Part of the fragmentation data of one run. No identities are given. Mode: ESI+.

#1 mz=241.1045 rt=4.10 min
148.075 6
156.103 7
170.090 7
183.045 7
194.009 8
195.004 6
197.054 7
210.110 5
216.980 5
222.105 6
222.990 4
228.009 11
234.984 5
235.020 5
239.041 5
241.107 100

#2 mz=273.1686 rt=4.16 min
131.005 6
153.049 12
157.988 5
181.046 9
182.099 8
189.011 7
199.011 6
201.102 7
208.113 7
225.047 6
227.055 6
228.113 9
229.131 6
230.050 7
230.927 6
254.118 6
269.994 9
271.114 6
273.166 100

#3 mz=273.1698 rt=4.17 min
112.084 8
153.006 5
183.150 7
184.073 7
196.106 7
197.993 5
205.066 4
207.124 6
208.975 5
228.156 4
234.995 13
237.001 7
239.135 6
251.317 3
252.047 13
273.168 100

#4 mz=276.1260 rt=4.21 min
128.073 9
130.070 9
132.010 18
137.046 8
140.107 7
148.041 7
149.017 10
155.050 8
159.087 11
170.099 7
179.050 16
184.133 7
188.060 7
195.165 11
201.016 12
201.044 7
202.023 8
228.767 13
231.111 8
242.120 8
247.150 8
250.081 12
259.099 16
260.108 11
273.131 8
274.102 8
274.152 9
276.128 100

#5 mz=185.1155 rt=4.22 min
93.053 7
109.102 6
112.030 9
115.043 12
138.041 5
139.076 4
141.957 12
143.996 6
148.052 12
149.943 5
152.023 9
159.968 5
162.008 8
173.068 14
181.128 9
181.950 6
182.127 8
185.114 100

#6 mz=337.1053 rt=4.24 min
95.089 5
96.088 4
111.083 4
120.082 6
131.083 5
140.070 4
149.013 4
179.049 10
189.972 4
198.197 6
205.040 4
221.032 4
225.978 4
248.054 4
255.993 4
256.996 4
259.963 6
261.057 4
263.001 4
263.042 4
264.960 5
267.012 4
288.015 5
288.993 6
308.206 4
330.661 5
335.161 13
337.105 100

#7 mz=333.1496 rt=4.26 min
76.020 4
100.021 4
107.051 4
116.015 8
132.011 5
133.100 4
139.073 5
149.059 22
153.017 4
153.082 6
157.122 4
169.070 4
172.132 4
179.048 10
184.139 4
212.113 11
225.105 7
226.128 4
230.120 12
232.108 5
274.106 5
281.105 6
294.015 5
298.006 6
308.098 8
310.089 4
331.214 6
333.148 100

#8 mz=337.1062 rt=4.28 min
84.042 5
132.008 5
157.133 6
162.032 6
170.102 9
172.100 5
178.057 6
180.052 6
184.071 5
189.090 5
192.113 5
203.092 6
220.960 5
230.954 6
233.041 7
251.001 5
253.019 9
273.133 12
308.100 6
315.024 5
324.794 6
325.799 9
329.106 5
331.008 4
334.967 4
335.163 7
335.203 9
337.105 100

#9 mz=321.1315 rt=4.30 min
117.031 6
127.024 6
130.051 6
135.001 5
139.111 5
143.029 5
170.019 5
171.028 8
175.117 5
179.023 5
181.122 7
184.983 6
185.084 8
189.031 5
189.061 6
223.107 6
225.029 6
237.105 6
255.189 5
260.112 5
273.162 6
276.088 6
277.035 6
280.189 5
281.086 5
288.070 7
290.047 6
321.132 100

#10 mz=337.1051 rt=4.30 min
86.095 8
110.070 7
113.098 8
130.053 6
140.984 4
149.059 7
158.105 8
169.134 6
170.102 9
189.052 4
195.083 7
213.085 9
224.098 4
240.075 6
265.008 7
268.080 6
271.130 5
273.112 4
275.040 6
275.959 6
299.149 6
301.036 5
312.047 8
319.289 5
330.834 8
333.215 5
335.139 6
337.105 100

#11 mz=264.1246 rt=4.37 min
89.058 8
100.070 10
109.065 13
113.060 38
123.043 10
124.048 6
126.020 9
135.003 21
163.032 8
165.058 7
166.993 7
167.952 9
175.091 19
176.110 10
187.053 12
196.029 16
200.084 8
205.026 9
207.026 7
212.945 8
218.115 14
219.120 9
222.110 16
226.007 9
229.036 11
252.096 10
255.036 10
264.121 100

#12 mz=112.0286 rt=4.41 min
84.015 8
90.946 8
93.019 4
97.009 8
97.987 5
99.021 23
106.016 7
112.029 100

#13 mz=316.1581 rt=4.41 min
99.080 14
132.012 13
143.087 7
145.050 8
146.961 7
149.057 35
149.140 9
151.112 9
158.023 7
172.115 8
175.031 9
176.142 18
188.962 8
189.948 7
202.129 7
205.021 8
229.997 12
235.015 9
242.123 8
254.122 17
256.019 12
263.077 8
273.124 9
280.131 14
297.136 8
298.144 51
299.153 17
316.162 100

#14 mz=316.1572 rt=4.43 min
84.041 9
85.032 10
125.029 10
132.010 27
134.060 12
146.120 12
149.059 100
158.028 9
170.026 12
182.082 11
184.072 13
186.026 12
187.029 10
193.977 9
194.123 11
201.048 9
208.973 13
210.060 11
213.088 13
244.096 9
252.106 12
254.119 52
282.140 11
288.053 16
298.115 22
298.144 71
299.150 22
316.161 96

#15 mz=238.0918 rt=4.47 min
130.905 4
131.004 9
131.057 10
131.175 4
149.010 8
158.084 11
159.085 9
173.021 7
177.007 4
177.068 11
183.009 4
190.135 6
192.057 8
192.086 24
219.170 6
222.032 4
238.093 100

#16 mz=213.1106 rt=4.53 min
84.956 6
90.889 11
130.970 9
133.018 15
143.979 11
143.997 27
146.111 8
167.005 11
177.161 7
194.124 8
208.972 11
213.111 100

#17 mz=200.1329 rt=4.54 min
93.075 28
96.961 18
101.059 16
102.975 28
121.100 23
124.967 22
140.067 24
140.106 16
143.072 18
144.073 21
149.012 32
154.123 100
156.136 69
157.080 27
158.118 25
158.962 9
161.034 21
171.104 47
174.083 28
176.983 20
177.018 17
178.967 20
183.150 91
193.118 16

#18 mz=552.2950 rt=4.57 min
86.100 14
110.069 25
129.100 14
131.076 14
133.051 14
159.090 100
160.093 14
166.132 18
177.042 14
237.136 35
245.092 38
262.118 45
263.097 15
336.698 14
357.215 14
414.187 13
418.835 15
430.690 15
434.124 15
477.874 16
511.196 17
515.233 16
524.744 14
526.968 21
527.291 20
533.226 14
538.590 19
552.290 24

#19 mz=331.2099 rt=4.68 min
126.040 12
148.044 6
149.058 15
151.010 7
152.098 6
166.080 7
170.044 9
177.017 8
178.051 9
181.092 8
199.177 7
233.968 7
246.123 6
246.983 6
255.121 9
266.954 7
272.135 10
273.101 6
275.993 8
285.066 9
285.092 6
290.968 11
303.030 8
312.128 6
321.129 7
329.187 15
329.245 8
331.210 100

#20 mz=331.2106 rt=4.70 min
86.084 5
127.078 5
132.084 3
140.990 8
146.027 4
149.060 4
173.157 4
179.048 4
193.123 5
195.016 5
210.151 5
211.076 10
218.090 4
219.985 7
220.944 5
233.030 3
245.047 6
250.959 5
255.999 5
273.167 5
283.009 6
284.056 6
287.080 6
288.049 4
311.038 4
312.167 5
329.189 20
331.209 100

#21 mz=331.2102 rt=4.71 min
76.031 5
107.055 7
109.987 7
130.999 5
149.064 18
162.026 10
164.067 5
165.078 9
169.071 6
184.088 7
185.018 5
187.130 5
192.984 10
193.991 6
201.041 5
216.095 9
221.983 5
232.893 6
248.033 6
259.086 6
269.043 5
278.033 6
281.068 5
293.021 6
310.187 9
313.088 8
329.193 25
331.210 100

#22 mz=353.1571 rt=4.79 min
83.085 7
105.060 6
160.074 6
163.072 8
171.022 10
184.989 16
189.128 8
203.001 8
211.078 11
231.059 12
231.089 9
233.047 9
238.137 4
247.027 6
261.066 7
263.083 5
271.098 6
302.019 8
306.068 7
306.334 4
311.000 11
311.144 9
326.175 5
337.819 5
353.158 100

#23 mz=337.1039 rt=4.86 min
121.097 4
132.008 4
149.009 4
150.054 6
150.978 4
151.008 5
152.955 4
172.981 4
179.021 6
199.022 5
204.096 6
228.971 3
231.778 3
246.970 6
249.111 4
252.948 3
257.118 3
263.850 4
298.312 5
311.182 8
321.114 5
323.653 9
334.982 4
335.068 8
335.141 12
337.107 100

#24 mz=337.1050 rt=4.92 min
120.082 6
123.059 5
130.066 7
132.010 10
139.092 5
145.103 3
164.148 8
200.975 5
212.237 5
216.999 4
221.047 4
228.949 5
233.063 4
237.978 4
247.096 4
248.066 4
249.052 4
259.031 6
263.043 5
267.045 4
274.893 5
283.095 6
299.054 5
309.109 6
319.289 5
335.138 7
335.187 4
337.104 100

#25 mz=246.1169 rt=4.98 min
80.951 11
84.957 13
88.036 11
97.991 11
98.897 13
100.111 15
124.117 17
125.085 12
130.993 9
132.016 9
142.119 27
154.123 37
156.084 10
159.115 16
173.025 21
179.048 9
184.093 13
189.048 11
200.107 18
201.024 17
206.052 14
206.161 11
218.122 23
219.110 12
222.085 9
230.089 14
240.175 9
246.114 100

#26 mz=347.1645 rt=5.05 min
123.057 6
145.100 10
147.119 9
154.127 8
169.070 9
170.073 8
173.116 10
177.072 8
182.106 5
184.129 8
195.082 8
195.142 7
198.118 7
207.042 7
212.109 11
243.183 6
244.142 18
255.100 12
286.076 9
290.066 17
298.086 5
299.115 8
312.871 17
314.147 7
327.016 8
327.126 12
337.134 9
347.163 100

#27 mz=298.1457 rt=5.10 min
81.070 20
93.072 33
97.065 15
121.098 16
140.143 16
147.045 15
151.115 100
169.989 25
171.116 22
175.021 16
175.042 35
176.084 16
188.061 15
199.967 18
209.148 16
236.987 10
252.019 15
254.129 22
255.115 19
263.730 32
279.123 22
283.240 30
287.329 31
296.129 15

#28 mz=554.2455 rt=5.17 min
159.123 3
173.102 2
208.062 2
282.034 5
300.265 3
300.778 3
321.024 2
333.002 2
438.135 7
461.086 2
499.213 2
500.207 6
500.571 3
501.222 4
509.234 2
514.862 3
518.229 16
519.214 6
536.173 4
536.234 39
537.232 10
538.242 7
545.212 3
545.464 3
552.240 2
552.274 2
552.320 3
554.250 100

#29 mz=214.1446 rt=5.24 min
125.989 9
126.131 16
130.039 13
144.003 12
153.088 7
162.011 15
168.136 6
172.132 5
174.989 11
181.013 10
187.030 10
199.135 12
214.146 100

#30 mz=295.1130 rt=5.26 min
95.085 8
101.058 9
119.092 10
134.101 46
145.088 18
146.029 7
146.094 12
149.014 10
149.043 9
165.077 7
167.103 6
174.134 7
181.981 7
186.957 6
192.080 23
192.104 8
193.108 7
203.097 6
217.200 7
222.108 12
239.991 10
266.103 9
278.084 7
279.093 6
293.177 8
293.210 6
293.247 7
295.110 100

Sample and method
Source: Mus musculus
Mass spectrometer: Bruker impact HD (Q-TOF)
Preparation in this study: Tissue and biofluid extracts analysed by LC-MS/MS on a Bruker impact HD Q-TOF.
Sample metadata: treatment: poly(I:C) (maternal immune stimulation); time: embryonic day 17.5; material: fetal liver
Title: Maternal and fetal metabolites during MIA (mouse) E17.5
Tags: Microbiome, pregnancy, fetomaternal
